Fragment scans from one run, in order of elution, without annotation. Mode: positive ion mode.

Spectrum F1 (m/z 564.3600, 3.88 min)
main peaks (over 20%): 133.0864	179.1141	265.0473	284.0595	338.1427	395.2286	414.0804	443.0076	464.0418	562.2169

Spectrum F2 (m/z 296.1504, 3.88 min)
main peaks (over 20%): 130.9982	136.9156	183.0376	183.9138	185.1141	226.1221	231.9290	239.9352	270.9412	271.1181

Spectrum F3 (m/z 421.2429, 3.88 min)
main peaks (over 20%): 421.2386
other peaks (up to 20%): 50.9983	257.7942	262.8840	313.2099	333.2011	344.8992	347.0834	349.8550	398.1422

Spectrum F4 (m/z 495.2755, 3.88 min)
main peaks (over 20%): 173.1240	333.3617	352.7049	362.2628	364.9003	384.3094	393.2014	483.3122	493.2259	495.2726

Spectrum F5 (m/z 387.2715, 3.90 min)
main peaks (over 20%): 205.1299	218.8667	223.0588	226.2447	259.1220	276.9628	289.8447	308.9518	313.0971	331.2138

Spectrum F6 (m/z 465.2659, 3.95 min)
main peaks (over 20%): 465.2648
other peaks (up to 20%): 132.9326	224.1227	295.0661	319.2338	337.2621	344.9512	373.9975	394.9481	463.2524

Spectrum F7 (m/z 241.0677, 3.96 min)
main peaks (over 20%): 143.0720
other peaks (up to 20%): 115.0509	116.0609	130.0592	142.0618	143.1113	144.0754	145.0464	150.8879	221.9893

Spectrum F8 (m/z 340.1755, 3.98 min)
main peaks (over 20%): 139.0501	175.0779	180.0744	182.0858	185.1115	218.8875	244.8933	264.1183	337.6746	338.1722

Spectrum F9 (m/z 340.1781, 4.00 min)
main peaks (over 20%): 210.0911	214.0181	262.0814	263.1231	289.1035	298.9799	322.1085	337.6711	338.1642	340.1772

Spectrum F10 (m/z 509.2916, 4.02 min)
main peaks (over 20%): 509.2936
other peaks (up to 20%): 170.1361	200.9894	287.0362	319.0881	344.9734	375.2263	378.7467	383.8612	387.8489

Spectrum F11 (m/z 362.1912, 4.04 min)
main peaks (over 20%): 111.9847	132.0803	156.1370	205.1301	268.1314	279.2200	320.2303	337.6783	359.6834	362.1896

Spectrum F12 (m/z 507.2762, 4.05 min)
main peaks (over 20%): 116.0714	127.0850	230.1625	362.6875	427.7387	433.3759	436.7357	488.1948	494.2247	505.3363

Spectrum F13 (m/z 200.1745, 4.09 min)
main peaks (over 20%): 95.0852	112.9388	138.9598	140.9567	158.9715	169.8945	174.9732	176.9712	192.9841	194.9938

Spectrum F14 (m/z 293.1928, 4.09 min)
main peaks (over 20%): 97.9969	136.9251	140.9104	149.0988	202.9212	211.1078	212.0941	230.1028	242.1192	248.1084

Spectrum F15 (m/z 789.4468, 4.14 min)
main peaks (over 20%): 107.9776	232.0689	305.1338	353.2291	445.1223	478.3772	570.7730	610.7340	671.3372	789.4449

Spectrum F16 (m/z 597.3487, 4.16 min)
main peaks (over 20%): 59.0474	159.0660	272.9502	323.1433	391.9086	417.3761	480.0369	510.3268	595.3387	597.3415

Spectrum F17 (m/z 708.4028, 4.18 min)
main peaks (over 20%): 201.1756	327.1732	477.9282	525.2803	598.2017	610.3322	679.1662	690.3928	690.4420	708.4068

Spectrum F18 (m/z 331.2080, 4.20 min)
main peaks (over 20%): 226.9613	285.7263	329.1918	331.2090
other peaks (up to 20%): 149.9483	152.0737	171.1138	184.1058	250.9127	284.0399

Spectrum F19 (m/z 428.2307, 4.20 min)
main peaks (over 20%): 101.0585	144.0774	166.0916	428.2294
other peaks (up to 20%): 102.0695	217.0806	315.2214	375.8824	384.6965	425.2256

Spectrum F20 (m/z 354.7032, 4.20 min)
main peaks (over 20%): 173.0876	182.0941	185.0820	225.1001	233.1496	239.1717	253.8918	260.1713	287.0196	335.1016

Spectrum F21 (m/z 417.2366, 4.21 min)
main peaks (over 20%): 133.0849	175.1176	270.1266	278.9543	300.9692	307.1779	340.6954	345.1772	356.8705	388.1982

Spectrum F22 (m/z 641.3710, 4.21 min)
main peaks (over 20%): 153.9817	160.0541	273.1609	385.8685	389.2106	394.8101	494.8493	576.3641	577.2867	641.3771

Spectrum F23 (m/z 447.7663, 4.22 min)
main peaks (over 20%): 133.0849	134.0826	144.0798	166.0889	175.0992	177.1117	188.0997	210.1115	314.9388	389.9138

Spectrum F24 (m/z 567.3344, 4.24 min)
main peaks (over 20%): 129.0874	135.0012	284.1505	368.1052	408.1207	448.6983	450.9947	487.3994	515.1308	567.3328

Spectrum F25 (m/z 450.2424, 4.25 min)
main peaks (over 20%): 450.2431
other peaks (up to 20%): 124.0763	133.0887	232.0900	268.1413	341.1545	376.8243	382.9182	431.7244	442.1122

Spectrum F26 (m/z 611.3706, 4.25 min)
main peaks (over 20%): 107.1004	130.0888	136.0787	184.0760	194.8688	345.9502	429.3251	436.8009	451.4809	517.9941

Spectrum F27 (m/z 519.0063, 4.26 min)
main peaks (over 20%): 310.0657	335.2471	367.4029	380.3871	415.4712	419.7907	438.0039	450.3187	498.5014	507.5003

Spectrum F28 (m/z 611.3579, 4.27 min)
main peaks (over 20%): 430.2618	443.3602	467.8015	489.3039	611.3536
other peaks (up to 20%): 194.9244	417.1241	528.9639	581.0656	583.2842

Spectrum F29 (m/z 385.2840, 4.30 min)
main peaks (over 20%): 138.1318	205.1379	206.1262	208.1169	225.9907	271.0595	302.9715	310.2138	320.8826	385.2821

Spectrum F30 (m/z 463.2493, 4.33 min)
main peaks (over 20%): 161.1310	175.1175	181.0668	227.1801	319.2379	337.2837	347.3843	355.1692	412.2808	463.2518

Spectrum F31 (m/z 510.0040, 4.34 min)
main peaks (over 20%): 133.0819	166.0887	199.1204	344.9183	384.8643	417.0023	454.7645	455.3886	502.0788	507.2921

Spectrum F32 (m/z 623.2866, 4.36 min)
main peaks (over 20%): 133.0886	205.0645	209.0768	394.2086	429.7332	430.2904	444.3746	559.2858	560.2858	621.2695

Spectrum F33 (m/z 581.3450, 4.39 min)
main peaks (over 20%): 249.1536	299.8992	333.1583	363.8215	398.2058	437.2207	449.7398	464.8182	579.3602	581.3514

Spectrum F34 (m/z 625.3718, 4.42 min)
main peaks (over 20%): 386.3452	472.4402	483.8203	488.7578	488.8458	502.8501	504.3597	538.9200	623.3797	625.3807

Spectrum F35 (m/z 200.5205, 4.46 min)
main peaks (over 20%): 116.9728	118.0568	120.0591	122.9505	123.1124	140.9574	150.9540	158.9631	176.9686	193.1160

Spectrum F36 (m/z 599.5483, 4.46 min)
main peaks (over 20%): 131.1032	146.1150	157.0817	235.1197	389.9134	430.9266	440.0639	470.6683	475.9031	599.5477

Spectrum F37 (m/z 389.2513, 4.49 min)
main peaks (over 20%): 149.0192	389.2494
other peaks (up to 20%): 123.0564	137.0928	170.9236	179.9677	181.0641	261.0610	328.8749	336.8670

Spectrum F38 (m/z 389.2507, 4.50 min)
main peaks (over 20%): 389.2494
other peaks (up to 20%): 149.0196	188.1131	205.1324	207.1789	214.9625	230.9815	248.0585	258.1556	353.2885

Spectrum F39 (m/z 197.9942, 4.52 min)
main peaks (over 20%): 53.9213	120.9548	126.0818	138.9527	139.0478	140.9564	141.9565	154.9933	156.9704	174.9720

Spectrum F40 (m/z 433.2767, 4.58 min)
main peaks (over 20%): 133.0864	136.0184	139.1395	277.9247	279.1104	340.8679	352.6830	365.1747	365.2355	433.2762

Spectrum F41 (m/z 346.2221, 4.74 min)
main peaks (over 20%): 158.1194	174.0743	193.0478	199.1260	204.1195	230.1383	231.1351	255.8522	280.0756	286.1969

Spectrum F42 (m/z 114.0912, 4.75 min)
main peaks (over 20%): 114.0902

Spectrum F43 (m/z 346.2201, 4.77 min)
main peaks (over 20%): 132.9029	134.9481	174.0772	185.0603	211.0761	230.1364	254.1550	283.0847	303.1656	330.9175

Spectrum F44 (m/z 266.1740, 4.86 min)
main peaks (over 20%): 107.0860	133.1599	143.0876	151.0788	154.9810	157.0867	161.1335	178.1222	208.1198	248.2295

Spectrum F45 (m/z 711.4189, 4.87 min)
main peaks (over 20%): 203.0631	277.1123	304.1644	429.2469	437.1755	475.2609	500.5679	505.8317	574.7452	611.8359

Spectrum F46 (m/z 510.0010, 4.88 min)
main peaks (over 20%): 175.1413	176.1119	180.9008	188.1023	191.1279	245.1428	424.3458	475.2586	485.7840	507.3163

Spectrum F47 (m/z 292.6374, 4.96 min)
main peaks (over 20%): 145.1016	179.0780	186.0226	187.0855	213.1340	227.0781	230.1355	235.1290	236.1463	244.1293

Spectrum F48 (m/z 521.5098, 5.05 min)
main peaks (over 20%): 177.1274	295.2610	377.3690	386.4703	390.7114	416.6767	437.4165	457.5312	475.2561	519.3087

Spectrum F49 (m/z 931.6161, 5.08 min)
main peaks (over 20%): 308.1306	320.2446	329.0481	412.2972	430.2923	431.2936	431.3480	449.3079	466.3163	717.3818

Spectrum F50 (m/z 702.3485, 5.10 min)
main peaks (over 20%): 236.9452	242.1572	261.2444	262.2517	263.2534	266.1082	356.1451	366.1908	413.2835	488.2947

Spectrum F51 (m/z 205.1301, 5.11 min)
main peaks (over 20%): 94.0980	98.9646	117.0685	120.9482	134.9573	138.9650	138.9868	173.0665	178.9385	193.0559

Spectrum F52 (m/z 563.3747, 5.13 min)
main peaks (over 20%): 133.0841	137.0601	165.0885	283.0208	304.1295	334.3875	487.5090	504.2615	555.7942	563.3748

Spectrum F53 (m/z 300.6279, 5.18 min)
main peaks (over 20%): 107.0838	128.9924	134.0708	142.1226	187.0854	230.9270	244.1267	252.1187	253.1278	295.0695

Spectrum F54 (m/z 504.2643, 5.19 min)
main peaks (over 20%): 191.0920	262.9907	325.8535	344.0720	360.8439	393.3675	424.2511	504.2595
other peaks (up to 20%): 199.0977	219.1143

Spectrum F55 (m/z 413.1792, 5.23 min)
main peaks (over 20%): 214.9685	262.2543	275.1214	322.9886	356.1599	367.0363	371.9029	371.9758	384.0420	395.1856

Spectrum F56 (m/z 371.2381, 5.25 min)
main peaks (over 20%): 163.1405	178.1061	182.1287	203.1054	213.1920	273.8649	274.0098	329.1830	350.8723	371.2411

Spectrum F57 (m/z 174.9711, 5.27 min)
main peaks (over 20%): 104.0168	117.0663	119.0884	120.9504	138.9469	139.0032	153.9420	156.9744	158.0459	174.9699

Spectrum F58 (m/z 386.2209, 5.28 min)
main peaks (over 20%): 117.0729	148.9022	169.0451	180.9785	201.0784	219.0870	220.0701	237.0997	238.0974	325.0388

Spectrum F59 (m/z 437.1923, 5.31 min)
main peaks (over 20%): 133.9789	170.0636	179.1038	201.1279	221.0722	324.0493	333.3478	334.8612	383.1679	437.1955

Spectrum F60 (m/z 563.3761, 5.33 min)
main peaks (over 20%): 563.3748
other peaks (up to 20%): 169.0864	250.1802	251.1702	265.0224	283.0171	331.2977	351.9695	394.1893	478.2420

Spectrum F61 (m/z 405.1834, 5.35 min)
main peaks (over 20%): 135.1099	145.0488	168.0605	184.1273	262.2527	275.1082	305.0501	325.2324	350.0393	356.1433

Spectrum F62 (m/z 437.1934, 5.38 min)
main peaks (over 20%): 152.0146	253.0962	263.2588	274.8837	283.9693	315.9814	323.1110	334.1620	384.9188	406.1689

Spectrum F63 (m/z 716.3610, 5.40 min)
main peaks (over 20%): 161.1309	274.2570	276.2675	277.2738	294.2767	375.2302	437.2043	456.1190	501.9980	635.6739

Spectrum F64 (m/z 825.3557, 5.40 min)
main peaks (over 20%): 106.0279	263.2425	322.8105	366.0327	384.0442	511.1226	528.0888	602.2471	663.2959	764.2947

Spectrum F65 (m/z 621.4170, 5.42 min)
main peaks (over 20%): 109.0680	123.0409	135.0590	166.0847	262.9165	376.2757	395.1182	437.2037	462.0336	621.4152

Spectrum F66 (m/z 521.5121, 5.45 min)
main peaks (over 20%): 133.0863	263.2619	308.2354	356.1523	395.9850	415.1668	424.9688	486.2398	498.4903	509.9893

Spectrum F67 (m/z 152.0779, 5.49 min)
main peaks (over 20%): 110.0075	112.0922	116.9317	116.9716	121.0708	124.0164	134.9412	135.1021	136.9972	150.1042

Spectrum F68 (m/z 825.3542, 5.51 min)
main peaks (over 20%): 262.2505	366.0320	384.0468	528.0858	546.1014	663.2954	764.2973	825.3538
other peaks (up to 20%): 602.2517	645.2894

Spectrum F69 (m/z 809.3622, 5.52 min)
main peaks (over 20%): 350.0392	368.0502	512.0884	530.1036
other peaks (up to 20%): 109.0993	223.0859	262.2460	263.2560	513.0861	629.2986

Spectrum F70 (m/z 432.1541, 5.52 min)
main peaks (over 20%): 98.9825	108.0768	125.0938	235.9197	262.2515	280.2547	318.1787	320.3123	367.3838	429.2804

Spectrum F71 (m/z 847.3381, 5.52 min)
main peaks (over 20%): 349.1745	445.0674	507.0240	525.0519	550.0537	568.0760	657.5110	786.2946	807.9938	847.3286

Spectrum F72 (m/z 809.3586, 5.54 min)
main peaks (over 20%): 262.2469	350.0393	368.0518	530.1004	629.2949	629.5026	647.3204	791.3478	792.3643	809.3505

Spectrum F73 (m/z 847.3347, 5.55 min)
main peaks (over 20%): 263.2558	265.0122	338.1507	550.0599	564.4335	568.0930	568.1656	807.9943	808.0112	808.0302

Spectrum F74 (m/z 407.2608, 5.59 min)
main peaks (over 20%): 105.0531	125.0626	156.9594	215.1281	253.1057	264.2627	294.0687	303.0025	328.1678	405.3109

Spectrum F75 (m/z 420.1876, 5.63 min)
main peaks (over 20%): 222.8777	228.0867	259.0997	259.2471	276.2637	301.1655	302.0850	322.9911	366.0332	384.0437

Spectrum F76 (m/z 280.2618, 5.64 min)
main peaks (over 20%): 119.0862	133.0610	135.0543	144.9576	149.0201	156.9668	179.0663	187.0853	251.1557	259.1189

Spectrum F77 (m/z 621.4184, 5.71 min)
main peaks (over 20%): 134.9966	243.1245	259.2089	285.2385	472.2328	619.4030	621.4171
other peaks (up to 20%): 476.3505	526.0291	587.2081

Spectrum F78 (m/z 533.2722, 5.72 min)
main peaks (over 20%): 533.2704
other peaks (up to 20%): 152.9951	220.0671	279.1537	293.0595	302.0060	356.1488	356.9192	395.9972	410.2707

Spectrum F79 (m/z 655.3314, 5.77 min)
main peaks (over 20%): 127.0370	145.0478	161.1390	167.0763	173.0586	185.1007	301.1588	313.6788	331.2214	457.3312

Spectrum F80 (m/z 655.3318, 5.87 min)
main peaks (over 20%): 117.0882	133.0978	161.1266	187.1181	233.1698	335.2483	347.1912	367.1701	437.1854	622.1678

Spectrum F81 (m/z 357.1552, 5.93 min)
main peaks (over 20%): 147.0310	156.0338	189.0017	191.0368	228.0615	276.1294	277.1365	293.0587	305.1335	315.1576

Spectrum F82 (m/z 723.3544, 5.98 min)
main peaks (over 20%): 163.1533	211.1512	227.1470	283.2486	309.1761	356.1487	358.1798	402.2994	437.1967	723.3535

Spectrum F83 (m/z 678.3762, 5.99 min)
main peaks (over 20%): 127.1119	149.1329	243.2069	244.2151	261.2179	262.2253	280.2663	335.2542	353.2644	437.1846

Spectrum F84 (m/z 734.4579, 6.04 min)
main peaks (over 20%): 437.1935	438.1951
other peaks (up to 20%): 186.1069	262.2622	323.2223	392.2557	439.1909	451.1997	477.0549	506.5306

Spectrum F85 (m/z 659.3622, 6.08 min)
main peaks (over 20%): 145.0513	164.1412	199.0613	297.1520	301.2107	315.0293	335.2624	353.2700	437.1913	533.2615

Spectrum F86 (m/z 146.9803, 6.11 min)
main peaks (over 20%): 95.0270	119.0885	133.0727	133.0911	133.9567

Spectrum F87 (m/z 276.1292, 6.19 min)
main peaks (over 20%): 98.9765	110.0264	112.9911	119.0885	131.0006	149.0195	156.0343	162.9527	180.9517	185.0846

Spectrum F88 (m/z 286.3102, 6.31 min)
main peaks (over 20%): 46.9218	124.0452	131.0028	133.0890	135.0173	139.1181	145.0583	148.8971	185.1251	240.2374

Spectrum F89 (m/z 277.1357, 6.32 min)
main peaks (over 20%): 101.9949	109.0285	111.0200	131.0008	133.1001	147.0300	149.0229	156.0375	221.0363	224.1243

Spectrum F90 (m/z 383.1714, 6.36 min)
main peaks (over 20%): 156.0350	170.9949	191.0358	221.1198	293.0535	293.1399	302.1449	303.1550	311.0677	383.1688

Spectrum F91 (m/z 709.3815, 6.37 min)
main peaks (over 20%): 127.0395	131.0864	203.1480	236.1859	385.2719	386.1378	407.1902	421.1903	525.2961	659.7938

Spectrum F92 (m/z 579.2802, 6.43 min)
main peaks (over 20%): 104.1073	242.2761	341.0473	353.2633	354.2732	576.3801	577.3813
other peaks (up to 20%): 161.0375	196.0828	336.9584

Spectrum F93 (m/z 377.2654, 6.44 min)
main peaks (over 20%): 141.0712	181.1042	184.0787	187.1481	264.0182	299.2003	304.1956	367.1893	371.2238	375.2111

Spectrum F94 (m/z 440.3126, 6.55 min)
main peaks (over 20%): 123.0432	155.0105	166.9195	182.0544	253.1628	266.2836	284.2780	381.2493	422.2190	438.2778

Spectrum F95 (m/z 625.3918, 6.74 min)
main peaks (over 20%): 625.3917
other peaks (up to 20%): 231.9445	256.0209	263.1911	322.0316	367.2008	372.1679	376.1678	471.7659	543.1563

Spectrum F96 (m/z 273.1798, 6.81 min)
main peaks (over 20%): 104.1074	156.0333	161.0577	196.9918	241.0057	243.8822	254.0597	271.1774	271.2912	271.3168

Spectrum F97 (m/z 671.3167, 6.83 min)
main peaks (over 20%): 176.9919	283.0172	389.3001	429.2906	491.2529	493.2549	509.2515	509.2581	671.3148
other peaks (up to 20%): 265.0043

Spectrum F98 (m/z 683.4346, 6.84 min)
main peaks (over 20%): 683.4305
other peaks (up to 20%): 263.1264	301.2210	303.1654	329.1095	399.2434	445.2185	507.2178	525.2260	602.7768

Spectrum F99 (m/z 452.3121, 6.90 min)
main peaks (over 20%): 196.0819	280.2956	298.3062
other peaks (up to 20%): 136.0788	255.7120	300.8549	309.1516	341.1778	432.8747	449.2732

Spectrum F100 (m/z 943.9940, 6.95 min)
main peaks (over 20%): 301.1412	494.4278	504.3573	943.9919
other peaks (up to 20%): 175.1357	357.2008	473.2015	516.3522	547.3149	814.1382

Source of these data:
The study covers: Acropora, Porites
Acquired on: maXis
Method: maXis qTOF positive mode
Transect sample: E
Material: coral or algae tissue disc
Setting: Millennium island
Extract: 70% methanol
Data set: Southern Line Islands Coral Interactions metabolome
